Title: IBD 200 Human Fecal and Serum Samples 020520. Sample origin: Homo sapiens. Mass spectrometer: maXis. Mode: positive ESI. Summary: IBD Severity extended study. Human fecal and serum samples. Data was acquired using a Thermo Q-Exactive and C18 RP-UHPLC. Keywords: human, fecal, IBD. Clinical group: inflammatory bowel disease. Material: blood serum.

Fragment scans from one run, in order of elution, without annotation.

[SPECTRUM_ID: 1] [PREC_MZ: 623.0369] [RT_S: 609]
mass/charge  Rel. Int.
623.0322  100
540.0057  72
558.0134  21
477.9909  20
415.9752  11
393.9709  11
475.9970  9
455.9885  9
413.9786  8
331.9497  7
541.0109  6
351.9597  4
457.9969  4
353.9564  4
END

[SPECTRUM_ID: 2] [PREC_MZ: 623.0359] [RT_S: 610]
mass/charge  Rel. Int.
623.0325  100
540.0046  93
477.9890  30
558.0162  24
455.9878  20
393.9724  15
475.9946  15
413.9789  11
541.0074  10
415.9720  8
331.9524  7
351.9600  4
204.9722  4
333.9453  4
373.9695  4
456.9899  4
559.0221  4
END

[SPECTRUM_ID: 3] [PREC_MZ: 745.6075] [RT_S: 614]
mass/charge  Rel. Int.
184.0729  100
264.2668  28
546.5309  21
547.5217  12
601.5185  10
236.2391  7
564.5308  7
252.2727  6
300.2892  6
185.0798  6
399.1949  5
265.2759  5
743.5815  5
603.5310  5
742.5981  4
237.2338  4
558.0278  4
548.5413  4
END

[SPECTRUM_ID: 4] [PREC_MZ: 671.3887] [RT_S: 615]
mass/charge  Rel. Int.
671.3810  100
184.0744  10
123.0401  7
137.0583  5
209.0785  5
267.1207  5
339.1779  4
668.1262  4
80.9487  4
669.3342  4
335.2269  3
376.9979  3
END

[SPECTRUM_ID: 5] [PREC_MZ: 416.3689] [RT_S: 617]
mass/charge  Rel. Int.
151.0753  100
416.3627  27
191.1072  25
150.0671  14
152.0800  13
123.0407  6
95.0865  5
192.1105  5
177.0914  4
149.0947  4
122.0753  4
153.0569  4
119.0860  4
169.0912  4
END

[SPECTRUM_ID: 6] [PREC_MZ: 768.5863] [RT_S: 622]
mass/charge  Rel. Int.
184.0734  100
627.5347  23
768.5969  12
628.5328  7
341.3058  5
86.0962  4
95.0858  3
597.4360  3
353.1538  3
337.2748  3
185.0781  2
197.0159  2
760.0014  2
251.1720  2
765.4948  2
END

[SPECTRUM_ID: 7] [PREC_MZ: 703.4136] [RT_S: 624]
mass/charge  Rel. Int.
184.0732  100
671.3823  32
703.4098  21
672.3849  14
645.3687  13
646.3722  8
237.1075  6
647.3403  6
685.4055  5
115.9651  5
701.4121  5
701.5652  5
533.4296  4
635.4666  4
86.0960  4
195.1016  4
305.2495  4
186.0758  4
END

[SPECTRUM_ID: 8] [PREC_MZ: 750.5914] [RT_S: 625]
mass/charge  Rel. Int.
750.5856  100
184.0736  25
695.4755  6
611.4979  6
146.9832  5
71.0742  5
164.0140  5
612.5135  5
236.2324  4
199.0918  4
337.1577  4
460.4201  4
151.1481  4
563.2749  4
END

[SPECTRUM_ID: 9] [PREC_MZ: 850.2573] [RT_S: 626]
mass/charge  Rel. Int.
355.0698  100
371.1002  66
429.0891  40
356.0711  35
445.1190  26
184.0744  21
357.0690  19
223.0629  19
299.0640  19
341.0159  16
281.0517  15
373.0968  15
430.0866  15
359.0264  15
372.1029  15
297.0878  12
503.1056  11
266.9975  8
END

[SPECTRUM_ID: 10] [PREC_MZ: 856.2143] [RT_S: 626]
mass/charge  Rel. Int.
856.2046  100
184.0720  29
356.0747  22
355.0695  21
357.0695  19
447.1149  15
431.0895  15
371.0996  11
223.0681  11
299.0645  8
374.1000  7
429.0879  7
359.0259  7
373.1035  7
283.0499  6
361.0227  6
372.1027  6
281.0485  6
END

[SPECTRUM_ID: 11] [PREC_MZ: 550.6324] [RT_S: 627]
mass/charge  Rel. Int.
550.6255  100
431.3542  11
167.0690  8
95.0863  7
124.0870  7
83.0862  5
293.1693  5
295.1417  5
338.2744  5
END

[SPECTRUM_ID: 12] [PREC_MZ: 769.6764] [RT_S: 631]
mass/charge  Rel. Int.
184.0733  100
769.6785  18
473.3576  7
627.5364  7
185.0783  7
625.5043  7
341.3081  6
337.2729  5
381.3177  5
178.9986  4
237.1106  4
101.0576  4
628.5381  4
143.1040  4
735.6019  3
736.5968  3
435.2784  3
474.3618  3
END

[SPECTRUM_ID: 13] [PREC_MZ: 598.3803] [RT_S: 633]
mass/charge  Rel. Int.
124.0874  100
363.1772  11
125.0879  7
123.0425  7
595.3679  6
251.0504  6
596.3209  6
180.0005  6
311.1396  6
121.1078  5
181.0850  5
145.1017  5
323.1071  5
283.1167  4
END

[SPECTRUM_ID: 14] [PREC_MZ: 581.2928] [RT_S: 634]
mass/charge  Rel. Int.
452.3621  100
453.3681  31
266.2835  12
323.1477  5
312.3214  4
579.3547  4
454.3654  3
429.3662  3
267.2878  3
579.2780  2
265.1105  2
581.2863  2
295.1487  2
END

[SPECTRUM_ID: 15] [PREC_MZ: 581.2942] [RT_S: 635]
mass/charge  Rel. Int.
452.3618  100
453.3667  22
186.0665  10
454.3657  8
266.2861  5
193.0872  5
123.0430  5
237.1105  5
283.1201  4
209.0762  4
403.2204  4
278.1527  3
451.3438  3
255.1160  3
312.3278  3
267.1179  3
271.2030  3
558.0178  3
END

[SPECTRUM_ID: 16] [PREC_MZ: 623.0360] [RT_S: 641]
mass/charge  Rel. Int.
540.0052  100
623.0310  100
477.9884  34
558.0159  24
475.9935  16
415.9698  15
455.9866  12
331.9548  12
393.9663  10
395.9641  9
541.0110  8
351.9576  7
478.9924  5
290.9279  5
333.9505  5
602.0150  5
206.9701  4
559.0162  4
END

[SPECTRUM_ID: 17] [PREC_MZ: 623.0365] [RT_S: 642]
mass/charge  Rel. Int.
623.0321  100
540.0076  71
477.9926  24
558.0165  20
455.9871  9
541.0130  8
393.9721  7
475.9855  7
413.9746  6
415.9731  6
373.9704  4
331.9611  4
351.9586  4
559.0132  4
END

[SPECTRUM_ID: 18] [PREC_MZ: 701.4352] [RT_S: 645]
mass/charge  Rel. Int.
645.3690  100
646.3709  39
184.0736  28
701.4345  10
536.4326  8
123.0427  5
299.0600  5
338.1580  5
637.4791  5
635.5163  5
433.1409  4
647.3564  4
698.6206  4
441.2072  4
270.1252  3
562.5140  3
END

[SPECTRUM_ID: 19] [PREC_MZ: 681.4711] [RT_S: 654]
mass/charge  Rel. Int.
613.4814  100
614.4843  51
679.4120  12
615.4869  12
123.0419  8
279.1182  7
353.1919  6
137.0576  5
349.1711  5
397.2094  5
END

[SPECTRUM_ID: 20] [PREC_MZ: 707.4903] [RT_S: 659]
mass/charge  Rel. Int.
639.4962  100
640.5006  31
641.5031  13
90.9754  3
181.0841  3
705.4497  2
381.1911  2
703.4185  2
END

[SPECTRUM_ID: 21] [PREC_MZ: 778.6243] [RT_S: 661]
mass/charge  Rel. Int.
184.0737  100
778.6208  60
639.4958  28
640.4931  18
146.9832  10
614.5026  9
715.5304  7
721.4860  7
599.4985  6
711.5381  6
690.5240  5
724.4902  5
385.2803  5
END

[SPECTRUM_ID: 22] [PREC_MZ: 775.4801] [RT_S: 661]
mass/charge  Rel. Int.
639.4966  100
184.0732  70
640.4991  38
773.6373  14
613.4873  12
419.1820  12
185.0758  11
364.1678  11
END

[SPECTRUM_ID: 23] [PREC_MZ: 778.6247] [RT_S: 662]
mass/charge  Rel. Int.
184.0735  100
778.6184  67
639.4994  43
640.4996  31
613.4819  13
641.4962  9
86.0956  6
764.6457  5
281.0981  5
289.7736  5
237.1114  4
155.0638  4
523.3300  4
END

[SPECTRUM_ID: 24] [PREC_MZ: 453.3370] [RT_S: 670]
mass/charge  Rel. Int.
187.0366  100
90.9771  14
188.0408  14
453.3308  14
193.0854  9
235.1274  9
177.0914  9
181.0823  7
451.2003  7
281.1335  7
393.2143  7
161.0933  6
249.1122  6
293.1359  5
END

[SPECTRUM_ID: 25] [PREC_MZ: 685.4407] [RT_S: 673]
mass/charge  Rel. Int.
685.4356  100
184.0739  1
683.6001  1
191.0284  1
255.1174  1
158.9651  1
312.1442  1
80.9474  1
311.1497  1
682.3432  1
163.0745  1
329.1658  1
249.1171  1
END

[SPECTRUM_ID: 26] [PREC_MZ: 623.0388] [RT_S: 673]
mass/charge  Rel. Int.
623.0327  100
540.0041  91
477.9887  29
558.0226  24
415.9679  20
455.9900  20
393.9710  19
475.9863  16
541.0068  13
559.0425  10
621.3560  10
478.9820  9
331.9478  8
137.0551  8
216.9264  8
224.9793  7
289.9474  7
309.1710  7
END

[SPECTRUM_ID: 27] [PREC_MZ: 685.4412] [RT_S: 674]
mass/charge  Rel. Int.
685.4360  100
END

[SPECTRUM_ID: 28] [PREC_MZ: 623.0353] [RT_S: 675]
mass/charge  Rel. Int.
623.0347  100
540.0107  58
558.0217  22
477.9933  20
393.9684  20
475.9911  17
266.2826  14
455.9821  13
621.4193  10
414.9875  10
351.9560  9
541.0090  8
539.9581  7
621.3488  7
621.4988  7
602.0276  7
259.1060  7
309.9460  7
END

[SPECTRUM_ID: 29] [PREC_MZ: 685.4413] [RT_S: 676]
mass/charge  Rel. Int.
685.4359  100
END

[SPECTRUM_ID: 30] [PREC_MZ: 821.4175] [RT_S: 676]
mass/charge  Rel. Int.
685.4337  100
686.4396  50
687.4413  13
216.9220  9
665.5060  7
184.0723  7
819.5754  6
162.9964  6
686.6387  5
818.5815  4
686.3779  4
473.2458  4
226.9549  4
END

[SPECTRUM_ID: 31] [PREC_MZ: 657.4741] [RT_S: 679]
mass/charge  Rel. Int.
589.4786  100
590.4848  48
90.9768  8
226.9483  5
655.5859  5
179.1026  5
281.1374  5
183.0590  5
655.3580  4
137.0637  4
312.1479  4
235.1278  4
276.9808  4
369.1573  4
495.2781  4
END

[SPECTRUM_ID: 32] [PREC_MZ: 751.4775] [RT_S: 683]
mass/charge  Rel. Int.
615.4929  100
616.5035  58
617.4921  14
237.1078  7
365.1953  6
688.3765  5
209.0828  5
104.1106  5
749.5038  4
255.1162  4
END

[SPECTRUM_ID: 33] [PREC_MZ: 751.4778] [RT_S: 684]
mass/charge  Rel. Int.
615.4938  100
616.4988  49
617.5048  14
156.9870  13
184.0725  9
90.9782  7
226.9517  5
158.9630  5
323.1594  4
350.2095  3
END

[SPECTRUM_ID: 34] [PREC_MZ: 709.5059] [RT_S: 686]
mass/charge  Rel. Int.
641.5094  100
642.5160  44
643.5168  15
641.3051  4
90.9791  3
149.0582  3
495.2719  3
653.5171  3
209.0751  3
329.1574  3
707.3589  3
707.4382  3
END

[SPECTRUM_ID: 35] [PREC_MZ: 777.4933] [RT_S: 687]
mass/charge  Rel. Int.
641.5118  100
642.5117  53
184.0766  25
383.2117  6
471.2347  5
162.9969  5
326.1679  5
193.0857  4
END

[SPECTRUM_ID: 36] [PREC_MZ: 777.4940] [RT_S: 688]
mass/charge  Rel. Int.
641.5081  100
642.5154  44
184.0734  22
156.9855  16
643.5115  7
644.5247  7
395.2108  5
90.9775  5
385.1832  5
397.0627  5
715.6194  4
162.9989  4
END

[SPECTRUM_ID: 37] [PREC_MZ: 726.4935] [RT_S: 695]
mass/charge  Rel. Int.
685.4359  100
686.4352  48
642.5197  18
641.5097  18
687.4378  10
295.1618  6
123.0439  6
103.0090  6
137.0558  5
351.1824  5
459.1910  4
495.2650  4
END

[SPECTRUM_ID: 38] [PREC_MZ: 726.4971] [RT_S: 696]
mass/charge  Rel. Int.
685.4335  100
686.4374  39
687.4504  11
311.1444  8
123.0444  7
641.5016  5
237.1091  5
641.5927  4
226.9531  4
684.6786  4
670.6259  4
END

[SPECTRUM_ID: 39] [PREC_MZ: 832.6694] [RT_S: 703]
mass/charge  Rel. Int.
832.6631  100
773.5029  12
649.5240  8
184.0707  8
771.4982  8
146.9793  6
216.9235  5
315.1899  4
642.9526  4
381.1876  4
137.0579  4
775.5359  4
469.2480  4
517.2593  4
652.6037  4
830.5674  4
END

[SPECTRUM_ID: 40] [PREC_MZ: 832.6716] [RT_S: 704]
mass/charge  Rel. Int.
832.6658  100
773.5174  7
649.5145  6
184.0702  5
830.5694  5
647.4934  4
226.9514  3
829.0000  3
588.5399  2
769.0797  2
END

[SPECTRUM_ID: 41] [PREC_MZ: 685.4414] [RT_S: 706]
mass/charge  Rel. Int.
685.4363  100
683.4266  4
683.3580  3
235.1307  3
158.9650  3
226.9491  3
682.3390  3
243.9351  3
END

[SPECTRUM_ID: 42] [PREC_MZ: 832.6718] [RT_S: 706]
mass/charge  Rel. Int.
832.6622  100
184.0693  5
226.9492  4
830.5764  4
649.5279  4
173.0746  3
153.0516  3
647.5042  3
771.5112  3
773.5167  3
829.6758  2
277.1717  2
END

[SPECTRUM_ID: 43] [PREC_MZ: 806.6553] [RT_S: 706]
mass/charge  Rel. Int.
806.6483  100
184.0728  12
749.5046  8
146.9831  7
625.5156  6
673.6369  5
621.4887  5
750.5309  4
630.6118  4
804.5566  4
264.2642  3
622.4911  3
626.5215  2
282.2792  2
351.1683  2
746.4774  2
484.2655  2
745.4774  2
END

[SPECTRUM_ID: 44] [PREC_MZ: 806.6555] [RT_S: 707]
mass/charge  Rel. Int.
806.6471  100
184.0727  17
749.5080  8
672.6301  7
625.5236  7
621.4835  6
673.6300  5
264.2670  4
804.5603  3
745.4714  3
146.9814  3
750.5082  3
725.0121  2
103.0137  2
623.5157  2
393.2564  2
612.6089  2
630.6099  2
END

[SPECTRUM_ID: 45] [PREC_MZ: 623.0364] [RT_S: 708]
mass/charge  Rel. Int.
623.0331  100
540.0050  87
477.9896  55
475.9943  25
621.3618  15
331.9525  14
381.1894  13
353.9599  12
558.0184  11
123.0447  10
192.0756  10
195.0620  10
290.9294  10
211.0999  9
287.9516  9
565.3617  9
620.4373  9
309.1329  8
END

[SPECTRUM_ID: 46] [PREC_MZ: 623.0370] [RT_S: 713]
mass/charge  Rel. Int.
540.0064  100
623.0309  98
558.0146  35
226.9541  23
475.9957  17
621.4355  16
541.0021  14
216.9251  13
311.9620  13
621.3309  12
457.9827  12
321.1628  12
565.3406  11
393.9771  11
620.3574  11
477.9811  10
413.9681  10
425.2183  10
END

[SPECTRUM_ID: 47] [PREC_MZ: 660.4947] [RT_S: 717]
mass/charge  Rel. Int.
591.4937  100
592.4964  43
90.9795  11
593.5112  8
197.0805  7
657.3546  7
221.1155  6
657.5182  5
375.2123  5
271.0899  5
END

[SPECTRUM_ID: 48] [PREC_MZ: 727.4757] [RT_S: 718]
mass/charge  Rel. Int.
685.4354  100
591.4942  46
686.4430  34
593.5004  13
90.9751  9
323.1512  9
592.4969  9
725.6385  8
687.4437  7
156.9850  6
385.1943  6
397.2387  5
357.1905  5
181.0818  5
209.0837  5
311.1401  5
381.1976  5
END

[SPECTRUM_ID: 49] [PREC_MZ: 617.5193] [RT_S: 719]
mass/charge  Rel. Int.
540.0046  100
615.5816  87
615.4396  76
558.0131  43
477.9845  41
251.1232  26
494.0028  25
615.5031  24
292.9132  23
193.0793  22
343.2292  22
197.0827  22
289.9434  20
END

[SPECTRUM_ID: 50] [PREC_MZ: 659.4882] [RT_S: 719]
mass/charge  Rel. Int.
591.4968  100
592.4977  33
657.3658  17
593.5116  17
656.5976  13
90.9773  12
123.0409  10
657.5566  10
615.4451  8
656.3737  8
169.0265  7
238.1120  6
602.5384  6
250.1135  6
323.1423  5
END

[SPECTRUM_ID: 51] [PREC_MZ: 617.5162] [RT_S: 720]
mass/charge  Rel. Int.
615.4387  100
540.0012  79
615.5823  39
558.0289  37
615.5287  25
393.9660  20
614.3330  20
305.2150  18
477.9822  18
349.2762  17
END

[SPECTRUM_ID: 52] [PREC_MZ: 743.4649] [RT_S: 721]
mass/charge  Rel. Int.
617.5081  100
618.5093  24
184.0735  15
599.4996  8
619.5144  8
741.3811  7
381.1901  7
385.1851  7
701.3184  6
133.1016  6
226.9505  6
120.9652  6
216.9206  5
600.5007  5
672.6236  5
383.1733  5
195.0636  5
359.2526  5
END

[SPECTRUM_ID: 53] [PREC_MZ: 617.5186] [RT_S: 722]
mass/charge  Rel. Int.
540.0045  100
617.5150  87
615.4374  43
615.5734  32
614.3377  20
475.9877  19
558.0068  17
393.9751  15
477.9948  15
123.0400  15
333.1299  14
157.0819  13
615.6926  12
300.8768  11
END

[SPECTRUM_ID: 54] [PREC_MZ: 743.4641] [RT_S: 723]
mass/charge  Rel. Int.
617.5116  100
184.0754  29
618.5140  24
741.3969  11
681.4819  8
619.5128  8
741.5671  8
740.5573  7
600.5331  7
221.1092  7
237.1131  6
197.0812  6
599.5035  5
604.5417  5
594.8936  5
603.5566  5
292.9661  5
709.4733  5
END

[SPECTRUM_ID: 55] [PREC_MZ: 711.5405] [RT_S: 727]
mass/charge  Rel. Int.
643.5263  100
652.4684  73
528.4776  65
644.5288  41
711.5447  41
653.4702  36
573.4913  24
146.9826  15
654.4663  12
529.4776  11
574.4915  11
86.0965  8
530.4762  8
645.5292  6
90.9753  5
165.0963  5
200.9505  5
337.2685  5
END

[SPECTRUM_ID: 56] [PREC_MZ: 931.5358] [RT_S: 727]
mass/charge  Rel. Int.
931.5295  100
286.9910  38
627.5319  6
287.9897  4
305.0012  3
808.5995  3
326.0594  3
628.5457  3
283.0214  2
929.5089  2
804.5488  2
288.9968  2
268.9778  1
647.2537  1
792.5093  1
847.5775  1
673.5148  1
928.5030  1
END

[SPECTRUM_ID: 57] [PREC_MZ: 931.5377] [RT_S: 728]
mass/charge  Rel. Int.
931.5269  100
286.9910  44
226.9525  4
305.0000  3
287.9920  3
430.9118  2
283.0207  2
592.8113  2
465.2423  2
362.9291  2
929.5516  1
723.5464  1
627.5464  1
634.8651  1
832.6072  1
928.5896  1
794.5633  1
524.8391  1
END

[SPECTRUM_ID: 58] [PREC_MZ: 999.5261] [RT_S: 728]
mass/charge  Rel. Int.
931.5282  100
932.5309  55
933.5422  33
226.9525  18
286.9900  12
934.5472  9
308.9738  7
808.5845  6
362.9240  5
809.5876  4
832.5920  4
326.9853  4
723.5349  4
200.9525  4
430.9085  4
660.7972  3
935.5141  3
830.5714  3
END

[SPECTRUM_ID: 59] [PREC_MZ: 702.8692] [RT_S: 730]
mass/charge  Rel. Int.
226.9516  100
184.0740  31
362.9261  22
158.9640  17
430.9141  12
294.9394  6
90.9771  5
227.9566  5
END

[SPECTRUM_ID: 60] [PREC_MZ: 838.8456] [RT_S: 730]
mass/charge  Rel. Int.
430.9147  100
362.9261  77
226.9521  75
184.0736  50
776.5862  30
835.6669  29
778.6063  25
294.9413  20
566.8864  14
835.5948  14
498.9033  14
836.6672  14
834.5999  12
158.9642  12
777.5915  12
776.5370  11
653.6024  10
775.5139  10
END

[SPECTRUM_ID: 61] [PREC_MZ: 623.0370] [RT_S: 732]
mass/charge  Rel. Int.
623.0303  100
540.0052  77
477.9892  29
558.0177  22
475.9952  20
455.9887  16
393.9668  15
415.9709  9
413.9797  8
333.9468  7
331.9531  6
457.9833  6
541.0109  6
289.9415  4
351.9661  4
395.9634  4
END
